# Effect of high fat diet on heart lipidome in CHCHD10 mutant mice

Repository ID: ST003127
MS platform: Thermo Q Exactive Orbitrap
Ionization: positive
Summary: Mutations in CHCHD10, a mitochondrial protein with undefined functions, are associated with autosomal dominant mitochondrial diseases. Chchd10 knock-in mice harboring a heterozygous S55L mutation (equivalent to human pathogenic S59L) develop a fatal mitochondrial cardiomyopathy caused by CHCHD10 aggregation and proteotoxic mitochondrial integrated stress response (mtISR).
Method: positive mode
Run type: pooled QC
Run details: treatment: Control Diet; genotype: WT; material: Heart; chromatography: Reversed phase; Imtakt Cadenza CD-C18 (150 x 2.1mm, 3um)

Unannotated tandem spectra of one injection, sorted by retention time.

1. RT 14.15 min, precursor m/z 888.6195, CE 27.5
86.0963 / 4.1
184.0730 / 100.0

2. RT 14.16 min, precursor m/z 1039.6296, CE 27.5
86.0963 / 37.8
123.9379 / 3.7
124.1422 / 3.1
146.9814 / 52.8
184.0728 / 3.8
247.8444 / 3.2
310.9875 / 3.0
356.2567 / 3.4
406.8937 / 3.4
439.9706 / 3.2
513.2382 / 4.4
528.7748 / 3.4
647.5020 / 11.5
669.4841 / 100.0
670.4836 / 5.4
708.3908 / 3.7
793.4775 / 14.4
852.5465 / 7.1

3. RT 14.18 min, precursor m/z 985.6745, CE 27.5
86.0961 / 4.1
184.0730 / 100.0

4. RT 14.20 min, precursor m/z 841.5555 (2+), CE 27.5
86.0963 / 11.5
146.9816 / 11.9
162.9558 / 4.4
184.0731 / 100.0
185.0768 / 5.3
502.3303 / 3.0
550.3282 / 4.2
669.4843 / 10.9
670.4874 / 6.5
783.4328 / 2.0
793.4734 / 2.3

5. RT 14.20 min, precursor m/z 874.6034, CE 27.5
86.0962 / 5.4
104.1069 / 7.4
184.0730 / 100.0
464.3110 / 4.5

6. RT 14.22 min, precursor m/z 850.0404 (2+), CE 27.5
86.0963 / 22.7
91.0572 / 3.6
104.1069 / 3.0
184.0730 / 100.0
299.0622 / 4.0
355.0689 / 16.5
359.0274 / 7.2
367.1927 / 3.3
373.0822 / 2.6
429.0895 / 2.8
443.2549 / 2.9
502.3289 / 24.4
503.3332 / 5.5
550.3285 / 21.9
551.3317 / 7.3
647.4990 / 3.2

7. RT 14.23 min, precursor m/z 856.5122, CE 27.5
86.0963 / 9.0
87.0996 / 2.0
120.9659 / 3.6
124.9994 / 2.5
146.9812 / 6.5
184.0730 / 100.0
185.0764 / 9.7
186.0773 / 2.5
207.9979 / 15.8
671.4951 / 4.8
672.4958 / 4.1
673.4966 / 2.7

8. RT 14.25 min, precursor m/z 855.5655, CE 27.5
86.0963 / 15.1
87.0996 / 3.4
146.9814 / 18.9
147.9849 / 2.6
148.9858 / 2.7
184.0730 / 100.0
185.0766 / 11.2
670.4893 / 3.9
671.4902 / 10.4
672.4937 / 18.1

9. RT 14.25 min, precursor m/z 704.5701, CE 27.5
86.0963 / 3.2
184.0730 / 100.0
185.0766 / 5.4
186.0776 / 3.1

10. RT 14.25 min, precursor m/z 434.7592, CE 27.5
86.0964 / 31.0
95.0854 / 2.3
124.9997 / 5.6
163.0152 / 6.2
319.1942 / 3.1
337.2046 / 9.4
367.1934 / 100.0
368.1967 / 21.8

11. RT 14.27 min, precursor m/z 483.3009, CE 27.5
55.9548 / 32.2
89.0596 / 100.0
100.9000 / 35.4
133.0853 / 88.9
163.0512 / 50.0
177.1122 / 46.9
228.1412 / 55.2

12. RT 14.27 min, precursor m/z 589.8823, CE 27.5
67.0542 / 13.7
124.0055 / 15.2
334.2387 / 100.0
352.2518 / 78.5
442.7246 / 12.6
465.0078 / 11.7
497.1317 / 13.4

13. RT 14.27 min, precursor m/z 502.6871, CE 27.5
88.1119 / 80.5
89.0594 / 100.0
148.8431 / 85.1
169.8423 / 76.7
267.1104 / 85.5
334.1995 / 80.8
356.3875 / 76.3
406.0852 / 95.2
424.3842 / 91.3

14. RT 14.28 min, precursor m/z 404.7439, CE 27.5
56.2729 / 73.6
64.2651 / 76.5
88.9619 / 79.0
181.9054 / 100.0

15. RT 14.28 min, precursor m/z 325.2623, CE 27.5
141.0902 / 23.0
201.8939 / 29.6
212.8336 / 22.4
283.0460 / 34.2
284.2927 / 100.0

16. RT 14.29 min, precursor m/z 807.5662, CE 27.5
86.0964 / 3.8
184.0730 / 100.0
185.0766 / 14.5
186.0774 / 4.2
623.5020 / 4.6

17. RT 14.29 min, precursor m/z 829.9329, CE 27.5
86.0963 / 4.4
184.0731 / 100.0

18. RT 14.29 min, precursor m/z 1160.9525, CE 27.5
88.9473 / 67.9
130.8879 / 89.4
208.8583 / 82.3
602.9755 / 100.0
951.2183 / 94.4

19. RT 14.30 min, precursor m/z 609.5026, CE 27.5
54.9068 / 17.5
70.1046 / 18.4
73.0301 / 19.5
104.1070 / 25.6
182.1342 / 20.8
184.0727 / 44.3
203.0759 / 21.7
239.0933 / 28.6
292.2155 / 24.5
355.0686 / 100.0

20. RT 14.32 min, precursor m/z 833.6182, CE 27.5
86.0963 / 5.4
184.0731 / 100.0
185.0766 / 29.4
186.0775 / 19.3
187.0807 / 2.1

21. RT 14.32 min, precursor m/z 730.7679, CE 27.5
86.0963 / 3.4
184.0731 / 100.0
185.0767 / 3.0

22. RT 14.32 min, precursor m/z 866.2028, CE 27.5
68.0325 / 5.7
86.0965 / 8.8
184.0471 / 5.9
184.0733 / 100.0
324.1550 / 7.3
399.4922 / 6.5
517.0516 / 8.8
630.3714 / 8.1

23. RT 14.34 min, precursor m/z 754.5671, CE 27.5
86.0963 / 3.2
184.0730 / 100.0

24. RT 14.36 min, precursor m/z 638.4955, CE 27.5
65.6699 / 46.4
75.6950 / 45.3
81.6516 / 45.0
91.8079 / 100.0
91.8131 / 66.2
113.8036 / 48.4
147.3081 / 52.0
165.9804 / 54.9
175.4329 / 49.3
199.5957 / 54.7
251.5328 / 46.9
289.5568 / 58.2
336.1110 / 60.2
357.0709 / 74.8

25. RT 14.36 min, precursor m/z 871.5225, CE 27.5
71.0331 / 7.1
84.0016 / 6.7
86.0963 / 100.0
87.0998 / 14.2
162.9554 / 73.2
164.9533 / 78.9
184.0730 / 62.4
470.3770 / 8.0
512.3588 / 8.2
550.3315 / 10.3
612.9927 / 9.1
812.4555 / 11.9

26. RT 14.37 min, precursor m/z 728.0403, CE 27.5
86.0964 / 3.8
184.0730 / 100.0

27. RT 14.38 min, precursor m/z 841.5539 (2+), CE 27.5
86.0963 / 13.3
146.9815 / 8.9
184.0730 / 100.0
185.0765 / 3.0
502.3280 / 2.7
550.3291 / 4.5
669.4839 / 19.0
670.4840 / 4.4
793.4781 / 4.9
852.5440 / 2.4

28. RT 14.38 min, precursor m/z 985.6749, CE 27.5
86.0964 / 4.4
184.0730 / 100.0

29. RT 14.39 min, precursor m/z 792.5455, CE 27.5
86.0963 / 4.5
184.0730 / 100.0

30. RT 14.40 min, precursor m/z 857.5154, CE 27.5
86.0964 / 7.7
120.9658 / 4.5
124.9995 / 2.4
184.0730 / 100.0
185.0765 / 10.4
207.9977 / 19.6
502.3235 / 2.4

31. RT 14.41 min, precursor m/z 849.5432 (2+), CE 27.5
81.0700 / 8.7
86.0962 / 64.7
91.8082 / 21.9
95.0853 / 9.1
109.1001 / 6.6
184.0730 / 100.0
193.4607 / 6.7
367.1941 / 19.3
386.1688 / 7.3
502.2601 / 9.2
502.3280 / 98.7
503.3313 / 11.9
550.3276 / 97.3
551.3293 / 22.3
650.5206 / 8.0
657.6801 / 7.9
666.5196 / 7.3
712.2768 / 7.1

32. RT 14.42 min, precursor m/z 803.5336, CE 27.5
86.0963 / 12.2
146.9816 / 15.0
184.0730 / 100.0
185.0766 / 2.1
619.4695 / 3.6
620.4713 / 14.8

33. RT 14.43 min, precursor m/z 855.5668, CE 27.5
86.0963 / 13.4
146.9815 / 19.7
184.0730 / 100.0
185.0769 / 7.9
207.9978 / 2.6
670.4845 / 3.4
671.4930 / 8.5
672.4927 / 13.0

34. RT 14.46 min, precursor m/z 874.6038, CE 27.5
86.0963 / 4.4
104.1069 / 3.0
184.0730 / 100.0

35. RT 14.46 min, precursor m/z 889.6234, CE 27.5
86.0962 / 3.6
184.0729 / 100.0
185.0760 / 9.3

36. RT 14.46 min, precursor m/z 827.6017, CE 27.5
86.0963 / 13.6
146.9814 / 18.8
184.0729 / 100.0
185.0765 / 13.5
619.4692 / 7.9
644.4719 / 6.9
669.4852 / 6.5

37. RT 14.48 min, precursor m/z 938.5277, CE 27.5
57.9629 / 8.0
86.0963 / 64.2
146.9813 / 60.7
146.9921 / 9.9
184.0724 / 21.7
187.8846 / 9.5
222.7567 / 11.6
413.9575 / 9.7
550.5278 / 11.7
625.8063 / 11.7
669.4827 / 23.6
670.4871 / 100.0
794.4875 / 15.9

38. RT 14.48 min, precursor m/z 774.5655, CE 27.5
86.0963 / 3.9
184.0730 / 100.0

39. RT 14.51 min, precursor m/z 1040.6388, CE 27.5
86.0963 / 56.5
104.9189 / 15.6
121.1062 / 12.3
146.9816 / 81.5
247.7544 / 14.2
357.7013 / 21.6
542.2063 / 16.5
565.1280 / 18.8
669.4803 / 60.6
670.4855 / 100.0
694.7065 / 15.3
750.5239 / 14.8

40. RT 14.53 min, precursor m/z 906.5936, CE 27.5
86.0963 / 4.8
184.0730 / 100.0
265.0080 / 2.2
283.0182 / 54.4
339.2887 / 5.0
625.5153 / 3.0
647.4998 / 5.5

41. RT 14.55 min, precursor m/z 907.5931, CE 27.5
81.0699 / 2.2
95.0855 / 2.1
184.0730 / 19.4
185.0770 / 2.2
203.0520 / 2.1
265.0081 / 3.7
283.0182 / 100.0
339.2884 / 6.0
625.5178 / 4.3
647.4996 / 10.6

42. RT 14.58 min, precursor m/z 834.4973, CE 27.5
67.0543 / 2.1
81.0698 / 2.4
86.0963 / 4.9
95.0855 / 2.9
120.9657 / 2.9
164.0078 / 4.3
184.0731 / 100.0
185.0766 / 27.3
186.0774 / 22.6
187.0811 / 4.0
649.5178 / 7.2
693.4829 / 4.9

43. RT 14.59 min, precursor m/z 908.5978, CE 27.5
81.0698 / 2.4
184.0730 / 31.2
185.0764 / 5.1
203.0523 / 2.1
265.0072 / 3.7
283.0182 / 100.0
284.0219 / 15.8
339.2891 / 4.6
340.2912 / 3.9
626.5195 / 4.4
648.5027 / 10.8

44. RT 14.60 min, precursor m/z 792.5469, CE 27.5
86.0962 / 4.3
120.9658 / 2.4
164.0083 / 2.6
184.0730 / 100.0

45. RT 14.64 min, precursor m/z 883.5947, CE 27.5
86.0962 / 4.1
184.0730 / 100.0
185.0765 / 21.1
186.0774 / 10.9
283.0168 / 5.8

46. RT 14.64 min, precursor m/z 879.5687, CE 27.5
86.0964 / 4.5
184.0730 / 100.0

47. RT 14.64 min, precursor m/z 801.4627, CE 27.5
69.0336 / 2.4
86.0967 / 9.2
136.9396 / 2.5
146.9813 / 5.8
179.9818 / 12.0
184.0730 / 100.0
185.0765 / 6.6
367.1940 / 2.2
368.1971 / 2.6
619.4708 / 7.1

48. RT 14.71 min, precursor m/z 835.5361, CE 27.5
67.0544 / 2.4
81.0698 / 3.7
86.0963 / 3.9
95.0853 / 4.7
109.1011 / 2.4
184.0730 / 100.0
185.0766 / 11.0
186.0776 / 3.0
575.5015 / 7.4
650.5203 / 5.1

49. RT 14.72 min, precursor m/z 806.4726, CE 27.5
86.0963 / 4.3
184.0730 / 100.0
185.0765 / 7.7

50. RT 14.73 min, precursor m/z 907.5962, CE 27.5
81.0697 / 2.1
86.0962 / 2.3
95.0854 / 2.4
184.0729 / 54.0
185.0762 / 4.6
203.0522 / 2.1
265.0078 / 4.3
283.0181 / 100.0
339.2889 / 7.4
625.5189 / 5.1
647.4998 / 9.5

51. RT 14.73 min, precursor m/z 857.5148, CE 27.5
86.0963 / 5.2
184.0730 / 100.0
185.0765 / 10.0
283.0182 / 11.5

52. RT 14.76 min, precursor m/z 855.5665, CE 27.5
86.0963 / 4.7
146.9818 / 3.3
184.0730 / 100.0
185.0761 / 3.3

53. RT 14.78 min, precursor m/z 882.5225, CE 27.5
86.0963 / 4.9
184.0730 / 100.0
185.0765 / 14.1
186.0772 / 4.1
283.0180 / 2.5

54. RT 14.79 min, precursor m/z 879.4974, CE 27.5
81.0696 / 3.0
86.0962 / 14.4
95.0854 / 3.2
146.9815 / 21.1
184.0729 / 100.0
286.9896 / 42.0
305.0003 / 4.1
601.5145 / 4.4
602.5209 / 11.0
695.5020 / 5.5
696.5032 / 15.8
879.4977 / 3.3

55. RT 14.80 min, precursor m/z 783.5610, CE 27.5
57.0702 / 2.4
67.0543 / 2.4
81.0699 / 4.4
86.0963 / 4.5
93.0698 / 2.4
95.0854 / 2.8
120.9659 / 5.6
164.0078 / 8.8
184.0730 / 100.0
185.0765 / 27.4
186.0775 / 18.3
313.2728 / 12.7
599.5017 / 7.6
621.4836 / 2.6
643.4680 / 14.4

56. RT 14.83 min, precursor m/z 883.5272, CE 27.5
86.0962 / 4.9
184.0730 / 100.0
185.0767 / 17.5
186.0773 / 9.1
283.0181 / 56.7
601.5165 / 4.0
623.4973 / 4.1

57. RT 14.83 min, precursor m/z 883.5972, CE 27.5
86.0963 / 5.0
95.0854 / 2.3
184.0730 / 100.0
185.0767 / 19.8
186.0776 / 8.4
283.0183 / 73.5
283.0498 / 2.5
601.5146 / 8.7

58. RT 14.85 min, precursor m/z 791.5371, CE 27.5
86.0963 / 3.7
184.0730 / 100.0

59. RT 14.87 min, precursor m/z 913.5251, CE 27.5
86.0962 / 34.6
121.1015 / 2.8
141.9442 / 3.5
146.9815 / 46.3
184.0728 / 17.0
271.7794 / 2.6
290.0312 / 5.1
337.2726 / 3.3
399.1588 / 2.9
400.8580 / 3.0
481.5110 / 3.0
623.5043 / 4.5
645.4821 / 100.0
734.0939 / 3.3
769.4744 / 18.6
786.0336 / 3.0
828.5487 / 5.1
838.9449 / 3.8

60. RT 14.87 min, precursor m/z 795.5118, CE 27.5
86.0963 / 6.8
162.9553 / 5.4
184.0730 / 100.0
185.0766 / 28.3
186.0773 / 16.2

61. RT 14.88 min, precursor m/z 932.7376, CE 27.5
81.0699 / 3.8
83.0854 / 2.9
86.0966 / 3.6
95.0853 / 3.7
97.1009 / 3.0
98.8823 / 3.0
109.1008 / 3.6
133.8714 / 3.2
184.0731 / 17.7
245.2245 / 3.7
275.8692 / 2.7
283.0182 / 13.4
307.2628 / 36.4
309.2780 / 100.0
310.2799 / 3.5
550.3323 / 2.9
822.7294 / 3.2
844.6567 / 3.4

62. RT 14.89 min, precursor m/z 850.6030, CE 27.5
86.0964 / 3.8
184.0730 / 100.0

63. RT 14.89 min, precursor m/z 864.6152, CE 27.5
86.0963 / 4.1
146.9815 / 3.0
184.0730 / 100.0

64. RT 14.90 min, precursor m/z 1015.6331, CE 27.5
57.0403 / 2.4
57.9847 / 2.4
81.0698 / 3.0
86.0963 / 30.0
112.0377 / 2.7
113.0476 / 2.7
146.9814 / 67.5
168.0986 / 3.3
184.0720 / 5.6
337.2733 / 4.6
489.2367 / 5.0
645.4828 / 100.0
769.4811 / 21.1

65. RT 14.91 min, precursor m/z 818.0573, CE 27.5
86.0963 / 4.9
184.0730 / 100.0

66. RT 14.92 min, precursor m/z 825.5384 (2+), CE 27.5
54.8323 / 3.2
61.6116 / 4.0
75.0924 / 3.7
76.4306 / 3.4
86.0963 / 36.6
104.1072 / 4.5
125.7489 / 3.6
184.0730 / 100.0
185.0763 / 7.9
269.3687 / 3.6
337.2761 / 4.3
362.1727 / 4.8
394.1883 / 4.4
502.2604 / 5.8
502.3263 / 43.5
503.3264 / 5.7
526.3288 / 40.2
839.1955 / 5.1

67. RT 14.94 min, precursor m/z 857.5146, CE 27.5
86.0963 / 4.3
184.0730 / 100.0
185.0766 / 9.6
283.0185 / 2.4

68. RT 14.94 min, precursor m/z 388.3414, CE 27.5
57.0702 / 12.0
71.0855 / 19.8
89.0595 / 2.2
101.0595 / 13.6
111.0439 / 20.5
113.1322 / 2.8
129.0544 / 91.7
133.0858 / 2.1
147.0649 / 100.0
241.1793 / 2.5

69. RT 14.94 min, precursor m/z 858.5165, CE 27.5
86.0962 / 4.6
184.0730 / 100.0
185.0765 / 18.1
186.0774 / 4.2
283.0182 / 2.5

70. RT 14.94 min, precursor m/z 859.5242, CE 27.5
86.0963 / 6.5
184.0730 / 100.0
185.0765 / 27.6
186.0774 / 14.6
283.0181 / 3.4
313.2729 / 2.3

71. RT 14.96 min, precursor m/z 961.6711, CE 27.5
86.0963 / 4.7
184.0730 / 100.0

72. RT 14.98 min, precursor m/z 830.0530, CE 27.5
86.0963 / 7.6
146.9815 / 6.7
184.0730 / 100.0
646.4873 / 6.2

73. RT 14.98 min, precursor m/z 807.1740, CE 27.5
86.0963 / 3.7
184.0730 / 100.0
185.0767 / 3.8

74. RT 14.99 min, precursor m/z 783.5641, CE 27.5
86.0964 / 3.9
104.1066 / 2.0
164.0078 / 3.2
184.0729 / 100.0
185.0765 / 24.6
186.0775 / 13.5
313.2712 / 6.3
599.5026 / 4.2
